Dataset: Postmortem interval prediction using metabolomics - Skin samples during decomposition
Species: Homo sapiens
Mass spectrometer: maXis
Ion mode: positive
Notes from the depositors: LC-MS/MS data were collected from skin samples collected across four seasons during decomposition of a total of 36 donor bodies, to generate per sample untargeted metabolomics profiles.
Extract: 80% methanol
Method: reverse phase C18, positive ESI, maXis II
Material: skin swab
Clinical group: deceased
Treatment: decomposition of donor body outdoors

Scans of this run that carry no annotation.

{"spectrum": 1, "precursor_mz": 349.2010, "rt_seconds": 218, "mass_to_charge": [349.1967, 313.1634, 165.0471, 347.1718, 311.2229, 227.1798, 240.0211, 181.0843, 149.0609, 163.0773], "y": [1000, 149, 81, 80, 64, 63, 61, 60, 59, 59]}

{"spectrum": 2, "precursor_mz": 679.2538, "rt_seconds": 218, "mass_to_charge": [365.1342, 337.1035, 366.1406, 338.0930, 367.1380, 181.0313, 367.2147, 379.1656, 334.1952, 349.2033], "y": [1000, 605, 256, 67, 66, 56, 55, 49, 46, 45]}

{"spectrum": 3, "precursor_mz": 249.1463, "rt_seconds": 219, "mass_to_charge": [249.1452, 191.0996, 239.0571, 213.1327, 187.0224, 203.1306, 209.0744, 179.0191, 231.1472, 157.0920], "y": [1000, 64, 59, 58, 57, 49, 47, 45, 41, 38]}

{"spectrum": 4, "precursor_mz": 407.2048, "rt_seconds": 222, "mass_to_charge": [407.2058, 405.1825, 233.0809, 227.1346, 251.1194, 251.1014, 250.1558, 164.0826, 195.0706, 389.2128], "y": [1000, 218, 208, 152, 148, 94, 92, 89, 85, 85]}

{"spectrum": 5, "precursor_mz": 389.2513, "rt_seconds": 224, "mass_to_charge": [389.2485, 217.0791, 233.0784, 282.0776, 387.2259, 227.1309, 175.0985, 181.0463, 217.0497, 183.1042], "y": [1000, 583, 146, 140, 132, 127, 111, 111, 98, 97]}

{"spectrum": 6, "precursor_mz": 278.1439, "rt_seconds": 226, "mass_to_charge": [123.0807, 185.0927, 147.1005, 233.1566, 173.1265, 243.0655, 251.0772, 181.0179, 207.1052, 251.1302], "y": [1000, 946, 808, 795, 740, 726, 726, 657, 644, 630]}

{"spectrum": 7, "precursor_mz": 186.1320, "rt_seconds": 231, "mass_to_charge": [163.1182, 186.1326, 181.1218, 109.1038, 159.0794, 139.0151, 167.0645, 127.0978, 125.0952, 164.1175], "y": [1000, 608, 328, 315, 229, 185, 159, 137, 86, 51]}

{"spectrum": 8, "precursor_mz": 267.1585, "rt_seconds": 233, "mass_to_charge": [267.1556, 249.1285, 105.0321, 265.1534, 223.1714, 206.0813, 221.0903, 101.0643, 149.0944, 263.0572], "y": [1000, 120, 115, 113, 107, 88, 79, 77, 77, 72]}

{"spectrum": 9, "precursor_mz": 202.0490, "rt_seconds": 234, "mass_to_charge": [202.0464, 96.9417, 185.0445, 187.0851, 125.1006, 167.0925, 141.0902, 185.1121, 183.1471, 138.1021], "y": [1000, 264, 264, 246, 221, 210, 199, 177, 174, 127]}

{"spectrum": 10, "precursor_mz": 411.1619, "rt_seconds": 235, "mass_to_charge": [411.1637, 409.2531, 351.1275, 291.1230, 409.2040, 409.1866, 183.1025, 233.0696, 189.1128, 243.1460], "y": [1000, 81, 79, 71, 67, 63, 62, 61, 59, 59]}

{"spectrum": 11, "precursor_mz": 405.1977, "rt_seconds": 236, "mass_to_charge": [269.1325, 233.0689, 137.0649, 245.1327, 385.2107, 285.1266, 131.0915, 373.2254, 243.1297, 268.7263], "y": [1000, 478, 338, 313, 284, 277, 273, 273, 252, 252]}

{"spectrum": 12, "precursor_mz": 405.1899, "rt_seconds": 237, "mass_to_charge": [405.1918, 369.2158, 233.0816, 163.0751, 221.1571, 249.1115, 387.1697, 191.1030, 289.1785, 153.0958], "y": [1000, 620, 479, 402, 363, 355, 350, 316, 316, 308]}

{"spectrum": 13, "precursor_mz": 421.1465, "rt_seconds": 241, "mass_to_charge": [421.1418, 419.2407, 261.1093, 419.2072, 195.1069, 262.1020, 163.0702, 229.1419, 331.1759, 403.2447], "y": [1000, 458, 361, 270, 142, 103, 102, 92, 92, 88]}

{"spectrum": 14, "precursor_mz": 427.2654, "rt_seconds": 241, "mass_to_charge": [427.2614, 425.2446, 425.2904, 175.0848, 245.1562, 207.0920, 338.1419, 169.1106, 377.1407, 123.0817], "y": [1000, 174, 129, 127, 127, 124, 124, 122, 112, 105]}

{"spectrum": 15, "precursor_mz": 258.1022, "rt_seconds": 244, "mass_to_charge": [163.0757, 258.1058, 164.0818, 240.1354, 105.0334, 215.0181, 160.9944, 197.0145, 178.9995, 163.0437], "y": [1000, 688, 531, 408, 363, 350, 212, 163, 144, 123]}

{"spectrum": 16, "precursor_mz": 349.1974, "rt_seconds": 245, "mass_to_charge": [349.1986, 347.1844, 293.2137, 107.0887, 210.1062, 256.1518, 284.2045, 223.1168, 332.1733, 324.1617], "y": [1000, 111, 73, 48, 47, 44, 44, 41, 39, 39]}

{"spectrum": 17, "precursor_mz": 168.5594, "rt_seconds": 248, "mass_to_charge": [105.0315, 112.9917, 153.0742, 151.1095, 148.9880, 149.1309, 152.1211], "y": [1000, 176, 155, 122, 116, 98, 86]}

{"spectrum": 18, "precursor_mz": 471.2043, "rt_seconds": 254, "mass_to_charge": [261.1107, 233.0812, 262.1138, 259.0997, 469.2351, 469.2700, 267.1692, 275.0838, 297.1334, 234.0818], "y": [1000, 263, 176, 57, 53, 50, 37, 34, 32, 30]}

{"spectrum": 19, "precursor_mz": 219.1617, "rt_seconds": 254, "mass_to_charge": [127.1138, 201.1507, 105.0359, 128.1165, 165.1269, 123.0408, 161.1358, 136.0780, 93.0519, 213.0404], "y": [1000, 381, 277, 268, 229, 198, 184, 178, 169, 167]}

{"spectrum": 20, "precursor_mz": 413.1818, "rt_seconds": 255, "mass_to_charge": [307.1145, 203.0915, 149.0601, 175.1128, 411.2380, 109.0941, 377.2293, 295.1576, 165.1205, 411.1627], "y": [1000, 839, 801, 434, 383, 312, 298, 260, 257, 240]}

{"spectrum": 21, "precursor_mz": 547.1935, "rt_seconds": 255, "mass_to_charge": [337.1022, 261.1110, 233.0810, 338.1085, 309.2095, 545.2864, 459.2482, 531.3002, 307.1444, 339.1091], "y": [1000, 189, 188, 178, 95, 80, 69, 64, 63, 59]}

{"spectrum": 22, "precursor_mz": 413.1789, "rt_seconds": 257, "mass_to_charge": [149.0636, 175.1197, 227.1182, 97.1039, 189.1154, 411.2351, 203.0955, 125.0784, 295.1473, 397.2318], "y": [1000, 954, 940, 868, 868, 735, 722, 702, 695, 682]}

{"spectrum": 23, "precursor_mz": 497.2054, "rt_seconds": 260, "mass_to_charge": [261.1107, 259.0938, 495.2495, 495.2769, 495.1781, 262.0892, 165.0884, 377.1589, 437.1769, 261.0169], "y": [1000, 143, 106, 92, 87, 79, 51, 50, 49, 49]}

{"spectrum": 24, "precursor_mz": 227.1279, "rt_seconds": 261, "mass_to_charge": [211.0979, 149.0575, 105.0335, 125.1004, 209.1571, 109.1035, 97.0729, 127.1134, 211.1338, 173.1393], "y": [1000, 890, 519, 462, 462, 417, 363, 356, 326, 311]}

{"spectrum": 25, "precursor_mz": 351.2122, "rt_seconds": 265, "mass_to_charge": [351.2123, 349.1901, 183.1000, 209.1181, 229.0389, 105.0295, 113.0748, 333.2899, 269.0911, 117.0758], "y": [1000, 81, 49, 44, 41, 37, 37, 35, 32, 31]}

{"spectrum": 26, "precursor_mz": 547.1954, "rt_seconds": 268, "mass_to_charge": [337.1054, 338.1041, 233.0794, 351.2004, 261.1105, 234.0687, 307.1539, 234.0911, 339.1215, 109.0660], "y": [1000, 160, 107, 100, 89, 50, 50, 47, 46, 42]}

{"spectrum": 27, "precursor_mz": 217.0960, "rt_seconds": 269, "mass_to_charge": [217.0957, 105.0348, 215.0274, 197.0135, 107.0816, 204.1102, 179.0031, 201.0337, 163.0709, 179.0404], "y": [1000, 139, 131, 72, 64, 62, 61, 60, 59, 58]}

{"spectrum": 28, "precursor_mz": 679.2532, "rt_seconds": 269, "mass_to_charge": [365.1372, 337.1025, 366.1379, 338.1091, 165.0660, 353.2355, 351.2175, 332.1095, 339.1007, 357.2065], "y": [1000, 750, 250, 207, 76, 54, 53, 47, 45, 42]}

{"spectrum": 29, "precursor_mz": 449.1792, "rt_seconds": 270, "mass_to_charge": [449.1805, 447.2331, 333.0940, 245.1407, 245.1268, 233.0831, 241.1367, 429.2499, 261.1086, 101.0628], "y": [1000, 106, 99, 92, 69, 59, 52, 51, 49, 47]}

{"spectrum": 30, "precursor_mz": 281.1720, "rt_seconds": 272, "mass_to_charge": [281.1704, 173.0885, 265.2070, 213.1546, 197.8526, 173.1404, 259.0970, 163.1148, 137.0986, 199.2078], "y": [1000, 196, 109, 108, 101, 90, 90, 87, 82, 82]}

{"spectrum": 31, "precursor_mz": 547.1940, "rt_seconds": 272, "mass_to_charge": [337.1001, 338.1083, 233.0745, 233.0650, 338.0779, 545.2783, 365.1429, 241.1290, 333.2004, 439.1931], "y": [1000, 383, 150, 116, 89, 80, 58, 57, 56, 54]}

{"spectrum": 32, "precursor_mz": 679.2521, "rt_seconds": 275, "mass_to_charge": [365.1349, 337.1037, 366.1393, 337.0630, 363.1794, 338.1069, 365.1956, 677.3486, 203.1065, 365.0222], "y": [1000, 387, 259, 89, 77, 76, 74, 60, 53, 49]}

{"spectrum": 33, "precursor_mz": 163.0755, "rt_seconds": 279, "mass_to_charge": [105.0339, 107.0748, 106.0367, 105.9023], "y": [1000, 154, 140, 62]}

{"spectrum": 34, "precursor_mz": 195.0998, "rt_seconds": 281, "mass_to_charge": [97.0989, 101.0615, 105.0343, 179.1354, 139.0514, 177.0728], "y": [1000, 496, 459, 414, 323, 263]}

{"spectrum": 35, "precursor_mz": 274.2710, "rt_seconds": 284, "mass_to_charge": [274.2691, 116.1054, 141.0902, 220.1614, 255.1628, 257.2483, 257.1420, 106.0874, 256.2495, 247.0841], "y": [1000, 83, 63, 61, 60, 50, 49, 46, 44, 42]}

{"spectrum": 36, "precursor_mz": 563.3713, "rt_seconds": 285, "mass_to_charge": [561.3322, 337.0939, 561.2688, 323.1914, 265.1322, 143.1155, 261.1008, 179.0007, 267.1533, 354.1325], "y": [1000, 707, 612, 577, 419, 403, 387, 379, 379, 367]}

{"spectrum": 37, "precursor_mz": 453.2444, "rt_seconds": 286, "mass_to_charge": [453.2422, 451.2632, 451.1801, 451.2239, 269.1348, 209.1232, 275.1442, 172.1211, 291.1690, 95.0877], "y": [1000, 239, 146, 114, 106, 96, 80, 72, 69, 68]}

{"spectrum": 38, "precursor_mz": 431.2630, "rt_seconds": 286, "mass_to_charge": [227.1273, 261.1134, 245.1376, 413.2634, 265.0863, 431.2594, 243.1488, 413.2168, 228.1271, 187.1029], "y": [1000, 931, 756, 747, 369, 364, 359, 327, 286, 277]}

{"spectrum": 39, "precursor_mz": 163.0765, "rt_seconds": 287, "mass_to_charge": [163.0775, 105.0324, 105.0094, 154.9509, 107.0653], "y": [1000, 482, 61, 55, 54]}

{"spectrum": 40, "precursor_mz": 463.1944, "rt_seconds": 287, "mass_to_charge": [463.1929, 347.1098, 233.0773, 461.2653, 348.1327, 261.1060, 165.0999, 461.2068, 461.1778, 443.2153], "y": [1000, 113, 76, 51, 39, 38, 36, 35, 28, 27]}

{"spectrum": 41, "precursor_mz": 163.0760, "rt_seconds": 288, "mass_to_charge": [163.0783, 105.0348, 107.0606, 121.0754, 83.0887], "y": [1000, 328, 79, 72, 68]}

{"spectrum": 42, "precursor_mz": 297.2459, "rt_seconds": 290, "mass_to_charge": [279.2248, 280.2397, 178.1501, 167.1059, 278.2089, 165.0592, 279.1299, 107.0902, 265.2498, 209.0889], "y": [1000, 289, 244, 241, 239, 218, 195, 193, 190, 185]}

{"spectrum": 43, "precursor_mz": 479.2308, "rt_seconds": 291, "mass_to_charge": [233.0780, 269.1362, 234.0813, 477.2397, 477.2737, 232.9802, 163.0608, 270.1118, 476.2452, 149.0972], "y": [1000, 131, 125, 31, 30, 26, 25, 25, 20, 20]}

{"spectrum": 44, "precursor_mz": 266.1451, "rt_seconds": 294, "mass_to_charge": [249.1543, 105.0258, 242.7370, 178.0520, 151.0842, 156.0914, 123.0462, 231.1440, 237.0485, 209.1148], "y": [1000, 867, 723, 675, 651, 638, 614, 602, 602, 494]}

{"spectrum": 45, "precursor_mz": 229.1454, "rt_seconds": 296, "mass_to_charge": [149.0609, 229.1443, 149.0397, 212.0932, 99.0400, 126.0919, 211.0979, 83.0896, 106.0410, 99.0849], "y": [1000, 640, 457, 391, 312, 294, 235, 204, 201, 197]}

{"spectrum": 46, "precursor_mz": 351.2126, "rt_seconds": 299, "mass_to_charge": [351.2098, 349.2018, 107.0896, 349.2942, 267.1549, 264.1728, 251.1987, 277.2082, 333.2989, 147.1289], "y": [1000, 189, 107, 92, 84, 79, 76, 76, 76, 73]}

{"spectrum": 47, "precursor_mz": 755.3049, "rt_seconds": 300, "mass_to_charge": [755.3019, 695.2932, 253.1597, 635.2588, 696.2914, 515.2191, 575.2574, 314.1868, 753.3136, 456.1654], "y": [1000, 254, 151, 141, 138, 127, 76, 67, 62, 57]}

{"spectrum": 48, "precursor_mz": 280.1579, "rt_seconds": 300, "mass_to_charge": [93.0591, 101.0622, 137.1164, 179.0880, 230.1125, 261.1980, 121.0985, 251.1979, 203.0734, 233.2133], "y": [1000, 1000, 950, 924, 888, 762, 737, 675, 663, 663]}

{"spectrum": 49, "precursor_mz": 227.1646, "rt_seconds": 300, "mass_to_charge": [149.0647, 209.1536, 95.0492, 192.1757, 211.1065, 164.1062, 227.1682, 99.0791, 105.0353, 125.0970], "y": [1000, 456, 266, 254, 254, 249, 231, 219, 196, 181]}

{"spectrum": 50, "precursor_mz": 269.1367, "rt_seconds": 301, "mass_to_charge": [269.1345, 251.1622, 99.0471, 267.1345, 193.1692, 255.0946, 213.1096, 223.2216, 253.1909, 230.1747], "y": [1000, 106, 104, 91, 77, 75, 74, 74, 74, 69]}

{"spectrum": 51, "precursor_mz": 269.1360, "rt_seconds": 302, "mass_to_charge": [269.1356, 267.1521, 155.1212, 223.1443, 164.0764, 135.0856, 237.1861, 240.0651, 233.2007, 235.1562], "y": [1000, 284, 149, 125, 120, 100, 92, 89, 82, 76]}

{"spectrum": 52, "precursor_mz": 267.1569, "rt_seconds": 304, "mass_to_charge": [267.1549, 251.2073, 250.1523, 245.0414, 99.0448, 175.0972, 221.1859, 249.2000, 230.1269, 251.1566], "y": [1000, 111, 106, 90, 75, 70, 64, 61, 53, 53]}

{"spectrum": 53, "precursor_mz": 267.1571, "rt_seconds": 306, "mass_to_charge": [233.1619, 109.0698, 223.1158, 169.1069, 211.1050, 251.1435, 265.2427, 160.9915, 223.1700, 233.0542], "y": [1000, 869, 855, 840, 840, 783, 783, 754, 739, 724]}

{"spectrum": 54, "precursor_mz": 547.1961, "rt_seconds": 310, "mass_to_charge": [337.1053, 338.1107, 261.1153, 233.0808, 545.3564, 335.2237, 307.1530, 545.2893, 365.1443, 234.0797], "y": [1000, 260, 122, 121, 94, 85, 77, 76, 56, 51]}

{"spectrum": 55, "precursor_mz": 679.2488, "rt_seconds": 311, "mass_to_charge": [365.1364, 337.1017, 366.1383, 338.1032, 438.1849, 437.1910, 337.0463, 365.2296, 366.0496, 677.3715], "y": [1000, 605, 210, 78, 74, 54, 49, 43, 43, 42]}

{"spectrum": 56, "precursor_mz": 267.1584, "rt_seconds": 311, "mass_to_charge": [125.0969, 249.1884, 175.1475, 162.8909, 249.1362, 121.0914, 151.1516, 165.1705, 95.0761, 181.1191], "y": [1000, 962, 740, 692, 558, 500, 490, 490, 481, 481]}

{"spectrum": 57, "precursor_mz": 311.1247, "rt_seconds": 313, "mass_to_charge": [295.2270, 291.1987, 295.1963, 277.2166, 149.0614, 241.2011, 195.0781, 107.0860, 263.1631, 275.1999], "y": [1000, 711, 657, 632, 527, 438, 418, 353, 324, 299]}

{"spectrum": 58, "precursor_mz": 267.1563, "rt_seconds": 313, "mass_to_charge": [267.1546, 191.1073, 243.9781, 99.0465, 203.1807, 221.1022, 99.0747, 105.0310, 223.1495, 249.1446], "y": [1000, 278, 188, 185, 155, 155, 139, 134, 131, 125]}

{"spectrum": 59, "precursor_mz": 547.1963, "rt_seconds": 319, "mass_to_charge": [337.1076, 233.0841, 338.1113, 335.1860, 335.2238, 234.0882, 227.1252, 261.1100, 307.1812, 233.0577], "y": [1000, 359, 205, 86, 78, 63, 50, 50, 49, 44]}

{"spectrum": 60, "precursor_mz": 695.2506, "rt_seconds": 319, "mass_to_charge": [381.1310, 337.1037, 382.1411, 693.4321, 335.2136, 381.0468, 338.1020, 337.2464, 365.1380, 693.3829], "y": [1000, 442, 216, 123, 118, 108, 105, 93, 79, 79]}

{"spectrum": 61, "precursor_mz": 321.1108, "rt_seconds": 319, "mass_to_charge": [321.1084, 319.3052, 319.1913, 263.1659, 145.0918, 269.1091, 283.2922, 301.2773, 177.1022, 319.2377], "y": [1000, 300, 119, 89, 55, 54, 54, 52, 51, 51]}

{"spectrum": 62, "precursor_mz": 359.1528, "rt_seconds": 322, "mass_to_charge": [163.0756, 179.0674, 105.0345, 149.0589, 163.0432, 357.1767, 164.0780, 125.0938, 127.1098, 325.1971], "y": [1000, 519, 146, 115, 111, 106, 67, 60, 55, 54]}

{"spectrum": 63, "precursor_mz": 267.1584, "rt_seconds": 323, "mass_to_charge": [115.0759, 154.1333, 99.0466, 249.1516, 251.0740, 181.0547, 111.9932, 165.1295, 179.0661, 249.1207], "y": [1000, 949, 885, 795, 770, 744, 654, 654, 615, 577]}

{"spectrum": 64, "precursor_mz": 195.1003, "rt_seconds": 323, "mass_to_charge": [195.0971, 93.0733, 121.1064, 171.9244, 133.1043], "y": [1000, 325, 154, 121, 44]}

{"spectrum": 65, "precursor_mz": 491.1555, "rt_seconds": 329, "mass_to_charge": [334.0964, 105.0338, 475.1047, 149.0595, 371.0766, 160.9907, 476.1108, 389.0924, 335.0989, 179.0028], "y": [1000, 225, 159, 149, 95, 76, 75, 68, 68, 58]}

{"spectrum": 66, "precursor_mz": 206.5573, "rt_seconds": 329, "mass_to_charge": [105.0332, 197.0100, 198.0266, 122.1060, 170.9131, 205.0429, 200.9672, 179.0012], "y": [1000, 636, 332, 290, 272, 272, 65, 55]}

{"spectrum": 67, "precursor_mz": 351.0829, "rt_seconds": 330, "mass_to_charge": [351.0841, 149.0620, 261.2199, 349.2094, 163.1465, 149.1208, 243.2149, 303.1580, 87.0461, 123.1130], "y": [1000, 751, 629, 362, 276, 223, 208, 190, 181, 175]}

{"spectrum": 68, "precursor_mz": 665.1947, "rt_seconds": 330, "mass_to_charge": [337.1052, 338.0992, 349.2051, 353.0840, 351.1276, 351.0684, 339.1118, 349.1706, 662.3361, 663.3226], "y": [1000, 226, 155, 139, 132, 91, 80, 77, 63, 56]}

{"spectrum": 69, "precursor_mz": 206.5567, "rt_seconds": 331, "mass_to_charge": [105.0319, 84.9625, 106.0428, 163.0653, 106.0312, 105.0068, 164.7969, 198.0120, 95.0438, 178.9930], "y": [1000, 112, 85, 85, 77, 71, 71, 55, 54, 47]}

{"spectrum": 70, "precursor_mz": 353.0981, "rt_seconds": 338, "mass_to_charge": [353.0935, 233.0790, 261.2230, 351.2289, 234.0797, 233.0531, 151.0514, 191.1762, 277.1890, 141.1244], "y": [1000, 620, 372, 341, 176, 142, 140, 139, 120, 115]}

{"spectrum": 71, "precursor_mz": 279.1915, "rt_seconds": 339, "mass_to_charge": [109.1043, 95.0857, 263.1989, 123.0433, 137.1371, 155.1380, 159.1116, 261.1986, 187.1574, 231.1940], "y": [1000, 780, 703, 635, 593, 551, 551, 534, 508, 492]}

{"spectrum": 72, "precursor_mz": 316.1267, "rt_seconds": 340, "mass_to_charge": [149.0599, 105.0325, 150.0630, 279.2330], "y": [1000, 132, 128, 29]}

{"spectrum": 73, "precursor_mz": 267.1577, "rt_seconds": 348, "mass_to_charge": [267.1564, 98.9837, 233.1759, 231.1864, 231.2119, 249.1379, 95.0864, 181.1226, 205.2050, 193.1614], "y": [1000, 283, 186, 184, 173, 159, 153, 153, 153, 150]}

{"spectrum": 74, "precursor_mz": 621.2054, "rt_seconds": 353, "mass_to_charge": [337.1038, 338.1113, 619.3534, 337.0214, 337.1648, 307.1468, 307.2278, 339.1079, 297.2326, 605.3928], "y": [1000, 176, 111, 89, 72, 68, 68, 67, 62, 60]}

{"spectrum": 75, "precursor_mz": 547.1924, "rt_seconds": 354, "mass_to_charge": [337.1054, 338.1078, 233.0795, 545.3510, 545.3012, 339.1079, 511.3519, 261.1059, 218.1626, 335.1971], "y": [1000, 207, 168, 122, 73, 70, 58, 53, 38, 38]}

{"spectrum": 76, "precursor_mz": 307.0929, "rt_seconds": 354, "mass_to_charge": [163.0774, 291.1995, 199.0630, 191.1878, 181.1233, 147.0919, 223.1705, 305.1725, 291.2482, 191.1040], "y": [1000, 988, 884, 821, 769, 756, 756, 744, 705, 667]}

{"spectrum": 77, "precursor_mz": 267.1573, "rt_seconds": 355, "mass_to_charge": [267.1558, 95.0802, 99.0865, 111.0791, 189.1620, 215.0246, 227.1229, 250.2004, 109.0644, 195.1223], "y": [1000, 105, 105, 82, 82, 82, 80, 79, 77, 76]}

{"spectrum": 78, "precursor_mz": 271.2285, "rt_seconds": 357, "mass_to_charge": [271.2324, 125.0955, 167.1802, 123.1254, 158.2057, 137.0939, 99.0842, 157.9962, 254.2247, 173.1284], "y": [1000, 134, 132, 127, 123, 121, 115, 115, 113, 104]}

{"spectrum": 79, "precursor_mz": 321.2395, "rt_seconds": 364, "mass_to_charge": [321.2366, 263.2341, 95.0884, 179.1320, 211.0590, 199.1503, 93.0742, 251.1180, 193.0823, 151.1038], "y": [1000, 204, 202, 188, 179, 157, 154, 154, 148, 143]}

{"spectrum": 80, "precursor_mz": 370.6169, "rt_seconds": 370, "mass_to_charge": [163.0760, 105.0340, 311.0592, 164.0768, 106.0368, 99.0795, 253.0134, 164.0497, 368.1492, 295.0386], "y": [1000, 483, 120, 117, 109, 108, 80, 71, 59, 40]}

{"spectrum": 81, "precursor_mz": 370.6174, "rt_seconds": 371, "mass_to_charge": [163.0759, 105.0292, 368.1396, 164.0747, 355.3032, 191.1864, 295.2192, 312.0617, 215.1525, 193.1532], "y": [1000, 278, 263, 229, 139, 124, 114, 104, 102, 82]}

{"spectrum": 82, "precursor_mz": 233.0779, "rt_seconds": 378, "mass_to_charge": [233.0809, 215.0194, 180.9975, 149.1283, 197.0036, 159.0338], "y": [1000, 73, 38, 35, 21, 17]}

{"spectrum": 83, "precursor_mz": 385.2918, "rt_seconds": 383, "mass_to_charge": [385.2893, 351.2253, 151.0925, 195.1139, 115.0660, 369.1651, 259.0413, 383.1713, 193.0883, 201.0874], "y": [1000, 50, 45, 44, 43, 42, 38, 34, 31, 31]}

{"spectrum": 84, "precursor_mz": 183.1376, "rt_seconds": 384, "mass_to_charge": [183.1355, 121.1041, 159.9439, 113.0595, 159.9794, 82.0626, 177.9808], "y": [1000, 80, 78, 75, 67, 49, 14]}

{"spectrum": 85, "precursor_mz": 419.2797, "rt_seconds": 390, "mass_to_charge": [419.2763, 163.0749, 164.0806, 89.0625, 133.0815, 215.0189, 169.0097, 106.0381, 177.0998, 221.1323], "y": [1000, 499, 92, 51, 49, 45, 40, 37, 34, 34]}

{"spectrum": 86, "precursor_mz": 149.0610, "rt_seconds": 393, "mass_to_charge": [149.0584, 105.0359], "y": [1000, 115]}

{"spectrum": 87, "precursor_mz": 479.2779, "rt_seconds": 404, "mass_to_charge": [219.0045, 479.2729, 465.3786, 405.2068, 349.1385, 137.0042, 275.0669, 191.0099, 283.1759, 200.9952], "y": [1000, 663, 498, 355, 328, 204, 153, 134, 113, 109]}

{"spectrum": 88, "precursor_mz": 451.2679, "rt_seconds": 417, "mass_to_charge": [451.2657, 449.2632, 435.3742, 449.2043, 95.0835, 195.1394, 431.3328, 369.3282, 298.1041, 116.0771], "y": [1000, 347, 287, 137, 120, 108, 105, 104, 99, 96]}

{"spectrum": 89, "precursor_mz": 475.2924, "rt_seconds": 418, "mass_to_charge": [271.0834, 215.0187, 187.0241, 169.0101, 401.2187, 141.0232, 299.1397, 159.0300, 243.0814, 327.1445], "y": [1000, 624, 494, 421, 323, 246, 238, 221, 155, 149]}

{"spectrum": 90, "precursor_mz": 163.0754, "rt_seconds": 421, "mass_to_charge": [163.0784, 105.0340, 106.0394, 104.9927], "y": [1000, 338, 180, 166]}

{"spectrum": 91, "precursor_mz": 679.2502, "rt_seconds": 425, "mass_to_charge": [365.1349, 337.1053, 366.1351, 677.4767, 338.1090, 339.1096, 367.1443, 677.3579], "y": [1000, 528, 154, 130, 88, 41, 29, 29]}

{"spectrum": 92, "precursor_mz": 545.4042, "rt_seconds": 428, "mass_to_charge": [545.4000, 337.1050, 117.0910, 233.0863, 115.0781, 291.2095, 543.1323, 125.0956, 366.1538, 101.0995], "y": [1000, 754, 255, 178, 132, 122, 93, 82, 78, 74]}

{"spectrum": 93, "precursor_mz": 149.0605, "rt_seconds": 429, "mass_to_charge": [149.0621, 105.0340, 107.0873, 105.5566], "y": [1000, 184, 116, 61]}

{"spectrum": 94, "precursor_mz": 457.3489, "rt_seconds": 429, "mass_to_charge": [457.3477, 325.2865, 152.1586, 455.3552, 245.2263, 439.3531, 326.2908, 111.0825, 269.2180, 413.2476], "y": [1000, 102, 74, 44, 41, 37, 36, 31, 30, 30]}

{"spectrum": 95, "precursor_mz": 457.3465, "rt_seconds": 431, "mass_to_charge": [457.3526, 439.3485, 455.3465, 245.2281, 325.2891, 443.3426, 167.1115, 263.2389, 440.3297, 205.1586], "y": [1000, 142, 102, 84, 74, 69, 67, 61, 57, 53]}

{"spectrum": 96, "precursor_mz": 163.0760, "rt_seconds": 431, "mass_to_charge": [163.0754, 105.0386], "y": [1000, 142]}

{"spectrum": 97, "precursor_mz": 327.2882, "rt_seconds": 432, "mass_to_charge": [325.1988, 325.1382, 325.2684, 291.2630, 91.0554, 325.0963, 105.0748, 293.2233, 139.1484, 161.1352], "y": [1000, 182, 178, 131, 79, 70, 68, 64, 62, 62]}

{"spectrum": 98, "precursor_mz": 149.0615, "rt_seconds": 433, "mass_to_charge": [149.0627, 105.0349, 88.9778], "y": [1000, 140, 30]}

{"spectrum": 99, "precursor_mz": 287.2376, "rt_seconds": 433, "mass_to_charge": [287.2409, 163.1139, 179.1512, 245.1801, 107.0760, 137.1007, 213.1665, 269.2286, 163.0816, 93.0825], "y": [1000, 202, 101, 98, 87, 83, 83, 79, 61, 45]}

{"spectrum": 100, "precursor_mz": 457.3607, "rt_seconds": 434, "mass_to_charge": [421.3582, 245.1512, 197.0086, 207.0655, 253.0664, 455.3358, 423.3653, 272.0726, 269.0562, 279.2570], "y": [1000, 738, 726, 676, 559, 520, 464, 436, 413, 413]}
